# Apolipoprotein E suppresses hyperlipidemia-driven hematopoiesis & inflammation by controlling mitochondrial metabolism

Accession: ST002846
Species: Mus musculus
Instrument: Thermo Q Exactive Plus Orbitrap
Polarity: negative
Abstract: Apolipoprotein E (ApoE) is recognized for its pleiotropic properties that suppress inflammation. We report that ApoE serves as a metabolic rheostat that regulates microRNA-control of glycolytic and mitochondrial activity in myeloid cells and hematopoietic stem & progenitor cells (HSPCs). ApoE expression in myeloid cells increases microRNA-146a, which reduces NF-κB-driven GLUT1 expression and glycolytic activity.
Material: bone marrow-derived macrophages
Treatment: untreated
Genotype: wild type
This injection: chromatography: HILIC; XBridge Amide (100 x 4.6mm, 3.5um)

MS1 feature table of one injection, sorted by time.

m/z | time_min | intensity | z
305.0090 | 9.33 | 9.6e5 | -
715.5448 | 9.33 | 7.9e5 | -
70.3391 | 9.33 | 7.2e5 | -
79.4522 | 9.33 | 6.6e5 | -
304.9999 | 9.33 | 6.0e5 | -
76.2577 | 9.33 | 5.1e5 | -
209.0797 | 9.33 | 4.5e5 | -
79.4508 | 9.33 | 3.8e5 | -
619.0234 | 9.33 | 3.5e5 | -
117.2597 | 9.33 | 2.6e5 | -
88.5625 | 9.33 | 2.1e5 | -
879.5540 | 9.36 | 1.0e6 | 2
674.5444 | 9.36 | 5.2e5 | -
140.9857 | 9.36 | 2.4e5 | -
70.4516 | 9.36 | 2.1e5 | -
222.9060 | 9.36 | 1.4e5 | -
62.1870 | 9.36 | 1.4e5 | -
141.0380 | 9.44 | 1.1e6 | -
141.0758 | 9.44 | 5.4e5 | -
140.9590 | 9.47 | 7.9e5 | -
222.6718 | 9.47 | 4.2e5 | -
306.1369 | 9.47 | 2.5e5 | -
304.8775 | 9.49 | 3.3e5 | -
718.0507 | 9.49 | 2.9e5 | -
241.0120 | 9.49 | 2.8e5 | -
386.8183 | 9.49 | 2.4e5 | -
223.0001 | 9.49 | 2.1e5 | -
303.9141 | 9.49 | 2.0e5 | -
284.2680 | 9.49 | 2.0e5 | -
266.0784 | 9.49 | 1.1e5 | -
469.0022 | 9.52 | 6.7e5 | -
82.0035 | 9.52 | 5.1e5 | -
305.1653 | 9.52 | 3.9e5 | -
91.0303 | 9.52 | 2.3e5 | -
593.0221 | 9.52 | 1.7e5 | -
550.9880 | 9.55 | 4.4e5 | -
304.8827 | 9.55 | 2.4e5 | -
304.9608 | 9.55 | 2.0e5 | -
305.2062 | 9.55 | 1.2e5 | -
167.0213 | 9.58 | 4.9e5 | -
487.0024 | 9.58 | 2.9e5 | -
757.5498 | 9.58 | 1.9e5 | -
197.0489 | 9.58 | 1.9e5 | -
245.0433 | 9.60 | 8.1e5 | -
805.0340 | 9.60 | 3.5e5 | -
155.0326 | 9.60 | 2.4e5 | -
511.0169 | 9.60 | 1.9e5 | -
61.3393 | 9.60 | 1.8e5 | -
222.3295 | 9.60 | 1.4e5 | -
813.0210 | 9.63 | 4.0e5 | -
551.0666 | 9.63 | 2.4e5 | -
745.0196 | 9.63 | 1.9e5 | -
79.5634 | 9.63 | 9.8e4 | -
305.0378 | 9.66 | 9.9e5 | -
141.0290 | 9.66 | 9.1e5 | -
486.0071 | 9.66 | 3.8e5 | -
124.0405 | 9.66 | 2.6e5 | -
651.0133 | 9.66 | 2.0e5 | -
173.0823 | 9.68 | 8.4e5 | -
305.0470 | 9.68 | 5.4e5 | -
554.0419 | 9.68 | 3.6e5 | -
195.0642 | 9.68 | 2.9e5 | -
691.1911 | 9.68 | 2.0e5 | -
108.0126 | 9.71 | 7.9e5 | -
141.8004 | 9.71 | 6.2e5 | -
141.1940 | 9.71 | 5.8e5 | -
354.0221 | 9.71 | 5.3e5 | -
305.1690 | 9.71 | 3.6e5 | -
387.2315 | 9.71 | 2.6e5 | -
305.0842 | 9.71 | 2.2e5 | -
140.9861 | 9.71 | 1.9e5 | -
222.9060 | 9.71 | 1.5e5 | -
94.9807 | 9.71 | 1.4e5 | -
436.0259 | 9.74 | 4.6e5 | -
551.0769 | 9.74 | 4.2e5 | -
600.0322 | 9.74 | 4.1e5 | -
846.0389 | 9.74 | 3.9e5 | -
404.0043 | 9.74 | 3.8e5 | -
223.1104 | 9.74 | 3.7e5 | -
826.0733 | 9.74 | 3.6e5 | -
518.0280 | 9.74 | 3.3e5 | -
386.2302 | 9.74 | 3.1e5 | -
732.0203 | 9.74 | 2.8e5 | -
785.5250 | 9.74 | 2.5e5 | -
692.0029 | 9.74 | 1.8e5 | -
281.2490 | 9.74 | 1.4e5 | -
662.0647 | 9.77 | 1.0e6 | 1
744.0696 | 9.77 | 7.6e5 | 1
305.5786 | 9.77 | 6.0e5 | -
272.0191 | 9.77 | 4.8e5 | -
387.8202 | 9.77 | 4.1e5 | -
140.6707 | 9.77 | 4.0e5 | -
470.0889 | 9.77 | 2.6e5 | -
226.0280 | 9.77 | 1.6e5 | -
61.9883 | 9.77 | 1.3e5 | -
140.9597 | 9.79 | 6.6e5 | -
140.9034 | 9.79 | 2.7e5 | -
131.0907 | 9.79 | 1.8e5 | -
238.9941 | 9.82 | 1.1e6 | -
368.0642 | 9.82 | 1.1e6 | -
308.0425 | 9.82 | 9.1e5 | -
218.0108 | 9.82 | 7.3e5 | -
130.0622 | 9.82 | 4.6e5 | -
294.0686 | 9.82 | 4.3e5 | -
196.0286 | 9.82 | 3.5e5 | -
764.0352 | 9.82 | 3.2e5 | -
540.0771 | 9.82 | 2.9e5 | -
322.9955 | 9.82 | 2.7e5 | -
450.0673 | 9.82 | 2.6e5 | -
256.2365 | 9.82 | 1.9e5 | -
852.5647 | 9.82 | 1.8e5 | -
82.0034 | 9.85 | 5.6e5 | -
569.0083 | 9.85 | 2.9e5 | -
704.0880 | 9.85 | 2.3e5 | -
74.0247 | 9.85 | 1.8e5 | -
232.9792 | 9.87 | 2.5e5 | -
141.3686 | 9.90 | 8.2e5 | -
458.0751 | 9.90 | 4.8e5 | -
650.0155 | 9.90 | 4.1e5 | -
89.0441 | 9.90 | 2.7e5 | -
622.0847 | 9.90 | 2.6e5 | -
686.0234 | 9.90 | 2.4e5 | -
119.9731 | 9.90 | 1.3e5 | -
376.0720 | 9.93 | 4.7e5 | -
826.5248 | 9.93 | 2.8e5 | -
785.5240 | 9.93 | 2.7e5 | -
221.0308 | 9.93 | 2.1e5 | -
610.0725 | 9.96 | 7.8e5 | -
692.0774 | 9.96 | 4.4e5 | -
568.0117 | 9.96 | 4.0e5 | -
135.0201 | 9.96 | 3.3e5 | -
636.0470 | 9.96 | 3.1e5 | -
404.9992 | 9.96 | 2.9e5 | -
61.2274 | 9.98 | 1.1e6 | -
731.0170 | 9.98 | 1.1e6 | -
528.0661 | 9.98 | 8.7e5 | -
158.9891 | 9.98 | 3.2e5 | -
222.6764 | 9.98 | 2.6e5 | -
304.4740 | 9.98 | 2.5e5 | -
839.5559 | 9.98 | 2.3e5 | -
723.0306 | 9.98 | 2.3e5 | -
121.0317 | 10.01 | 2.2e5 | -
744.5211 | 10.01 | 1.9e5 | -
159.0668 | 10.04 | 6.3e5 | -
222.9285 | 10.04 | 3.0e5 | -
304.8769 | 10.04 | 3.0e5 | -
82.0035 | 10.07 | 5.6e5 | -
141.0414 | 10.07 | 3.6e5 | -
88.5632 | 10.07 | 1.7e5 | -
70.4515 | 10.07 | 1.2e5 | -
181.0484 | 10.09 | 2.8e5 | -
131.0351 | 10.12 | 5.1e5 | -
140.9816 | 10.12 | 2.7e5 | -
554.1101 | 10.15 | 4.5e5 | -
140.9029 | 10.15 | 3.0e5 | -
305.0840 | 10.15 | 2.7e5 | -
179.0563 | 10.15 | 2.5e5 | -
212.0904 | 10.15 | 2.2e5 | -
472.1058 | 10.17 | 7.0e5 | -
140.6703 | 10.17 | 6.9e5 | -
387.2321 | 10.17 | 2.4e5 | -
180.0381 | 10.17 | 1.7e5 | -
222.9845 | 10.17 | 1.5e5 | -
390.1026 | 10.20 | 1.1e6 | -
141.0345 | 10.20 | 9.3e5 | -
220.0829 | 10.20 | 6.4e5 | -
82.0035 | 10.20 | 6.4e5 | -
101.0244 | 10.20 | 4.4e5 | -
636.1139 | 10.20 | 3.6e5 | -
129.0196 | 10.20 | 3.6e5 | -
246.0420 | 10.20 | 3.1e5 | -
134.0477 | 10.20 | 2.2e5 | -
90.0280 | 10.20 | 1.5e5 | -
881.0595 | 10.20 | 1.5e5 | -
140.2409 | 10.23 | 5.8e5 | -
141.8000 | 10.23 | 5.8e5 | -
164.0390 | 10.23 | 3.5e5 | -
155.0325 | 10.23 | 2.6e5 | -
91.0303 | 10.23 | 2.5e5 | -
745.0193 | 10.23 | 1.6e5 | -
254.9611 | 10.23 | 1.3e5 | -
580.0602 | 10.26 | 2.2e5 | -
662.0646 | 10.26 | 2.0e5 | -
704.0202 | 10.26 | 1.8e5 | -
484.0409 | 10.28 | 8.1e5 | -
238.0310 | 10.28 | 6.5e5 | -
74.0249 | 10.31 | 9.4e5 | -
402.0379 | 10.31 | 8.3e5 | -
320.0346 | 10.31 | 8.3e5 | -
566.0451 | 10.31 | 6.5e5 | -
648.0494 | 10.31 | 6.5e5 | -
390.0345 | 10.31 | 5.2e5 | -
416.0536 | 10.31 | 5.1e5 | -
730.0530 | 10.31 | 4.4e5 | -
308.0311 | 10.31 | 3.7e5 | -
401.1311 | 10.31 | 3.5e5 | -
812.0585 | 10.31 | 2.4e5 | -
97.0265 | 10.31 | 2.1e5 | -
212.0906 | 10.31 | 1.4e5 | -
92.0347 | 10.31 | 1.2e5 | -
